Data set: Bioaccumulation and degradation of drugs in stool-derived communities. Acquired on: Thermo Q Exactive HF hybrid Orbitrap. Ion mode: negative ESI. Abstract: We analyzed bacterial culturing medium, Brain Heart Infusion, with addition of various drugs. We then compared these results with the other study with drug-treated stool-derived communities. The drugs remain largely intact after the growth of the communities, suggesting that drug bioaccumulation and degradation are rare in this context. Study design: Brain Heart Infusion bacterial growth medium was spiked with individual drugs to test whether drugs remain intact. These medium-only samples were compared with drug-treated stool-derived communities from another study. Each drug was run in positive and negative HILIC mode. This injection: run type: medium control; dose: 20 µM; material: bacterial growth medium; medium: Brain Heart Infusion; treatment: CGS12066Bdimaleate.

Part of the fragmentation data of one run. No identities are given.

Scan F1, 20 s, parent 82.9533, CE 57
(66.958,12) (82.953,100)

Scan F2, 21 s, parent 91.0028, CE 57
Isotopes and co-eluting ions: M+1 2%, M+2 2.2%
(55.682,94) (55.834,80) (66.965,100) (76.843,88) (87.605,94)

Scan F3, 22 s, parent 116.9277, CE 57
(99.925,74) (116.928,100)

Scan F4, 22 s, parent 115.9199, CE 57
(71.057,8) (72.100,8) (99.925,79) (115.920,100)

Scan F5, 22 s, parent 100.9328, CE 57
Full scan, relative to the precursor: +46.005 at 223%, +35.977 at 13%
(60.985,36) (100.933,100)

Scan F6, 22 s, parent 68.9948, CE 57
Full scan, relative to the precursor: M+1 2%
(51.341,4) (55.921,4) (68.995,100)

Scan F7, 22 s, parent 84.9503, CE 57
(52.960,2) (68.955,12) (84.950,100)

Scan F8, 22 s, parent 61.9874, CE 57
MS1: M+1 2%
(54.097,2) (54.447,2) (61.987,100)

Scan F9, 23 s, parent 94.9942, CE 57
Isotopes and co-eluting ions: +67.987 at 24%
(65.471,24) (79.763,28) (79.874,23) (88.160,23) (94.994,100)

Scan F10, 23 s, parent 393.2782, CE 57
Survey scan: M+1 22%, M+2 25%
(54.908,87) (82.936,94) (104.944,100) (270.949,99)

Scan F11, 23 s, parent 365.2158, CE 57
(127.857,22) (148.052,70) (180.042,100) (181.785,26) (273.918,24) (313.182,23)

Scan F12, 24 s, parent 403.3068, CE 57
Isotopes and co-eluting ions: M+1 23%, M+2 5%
(154.745,90) (175.945,100) (210.449,92) (312.245,88)

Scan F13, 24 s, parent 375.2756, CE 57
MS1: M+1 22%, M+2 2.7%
(68.003,100) (69.030,83) (182.075,93) (226.998,93)

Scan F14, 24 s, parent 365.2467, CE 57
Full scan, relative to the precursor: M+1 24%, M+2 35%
(68.353,83) (70.799,93) (78.558,87) (113.018,89) (190.817,100) (304.801,99)

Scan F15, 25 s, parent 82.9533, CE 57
(66.958,12) (82.953,100)

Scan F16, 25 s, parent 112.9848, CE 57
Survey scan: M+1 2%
(68.995,100)

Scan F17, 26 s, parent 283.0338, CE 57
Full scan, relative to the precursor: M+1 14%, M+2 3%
(133.020,5) (161.015,6) (181.021,31) (185.033,10) (201.028,100) (211.048,17) (239.043,19) (283.034,31)

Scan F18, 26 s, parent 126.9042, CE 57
(79.956,56) (80.964,29) (126.904,100)

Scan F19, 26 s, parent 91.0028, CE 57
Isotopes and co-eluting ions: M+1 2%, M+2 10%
(89.330,100)

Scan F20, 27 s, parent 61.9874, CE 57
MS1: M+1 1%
(61.987,100)

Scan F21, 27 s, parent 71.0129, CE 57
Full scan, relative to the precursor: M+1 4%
(71.013,100)

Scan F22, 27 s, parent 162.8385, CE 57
(50.033,3) (57.909,3) (60.967,3) (112.148,3) (162.839,100)

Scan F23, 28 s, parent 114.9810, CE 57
(71.013,100)

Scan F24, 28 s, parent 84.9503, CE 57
(52.961,1) (67.944,1) (68.955,11) (84.950,100)

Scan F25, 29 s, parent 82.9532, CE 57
(66.958,12) (82.953,100)

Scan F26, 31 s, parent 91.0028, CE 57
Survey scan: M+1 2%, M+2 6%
(64.740,90) (75.818,100)

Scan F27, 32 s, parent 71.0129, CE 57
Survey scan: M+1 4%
(59.871,4) (71.013,100)

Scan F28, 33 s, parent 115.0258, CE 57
(71.013,100)

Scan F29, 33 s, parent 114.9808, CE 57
(71.013,100)

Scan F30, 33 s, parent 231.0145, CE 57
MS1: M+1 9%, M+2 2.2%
(68.489,27) (74.586,23) (90.075,25) (133.743,28) (187.006,100)

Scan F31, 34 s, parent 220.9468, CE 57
(50.856,6) (71.013,49) (80.225,6) (115.003,100) (120.294,6)

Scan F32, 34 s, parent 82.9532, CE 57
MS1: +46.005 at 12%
(66.958,13) (82.953,100)

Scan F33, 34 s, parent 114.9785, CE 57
(71.013,100)

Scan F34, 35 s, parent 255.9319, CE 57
(73.566,39) (89.466,42) (99.925,58) (109.207,42) (128.713,38) (176.209,43) (211.942,100) (226.712,40) (229.658,44)

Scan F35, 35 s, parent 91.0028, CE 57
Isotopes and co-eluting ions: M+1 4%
(65.765,94) (87.401,100)

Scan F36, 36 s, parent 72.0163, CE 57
(55.389,18) (64.271,16) (72.016,100)

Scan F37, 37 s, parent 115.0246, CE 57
(71.013,100)

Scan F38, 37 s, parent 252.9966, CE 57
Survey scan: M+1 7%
(69.537,5) (71.013,34) (103.844,6) (115.003,100)

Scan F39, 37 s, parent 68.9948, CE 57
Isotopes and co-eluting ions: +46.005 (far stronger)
(64.303,6) (68.995,100)

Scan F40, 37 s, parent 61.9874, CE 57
(61.987,100)
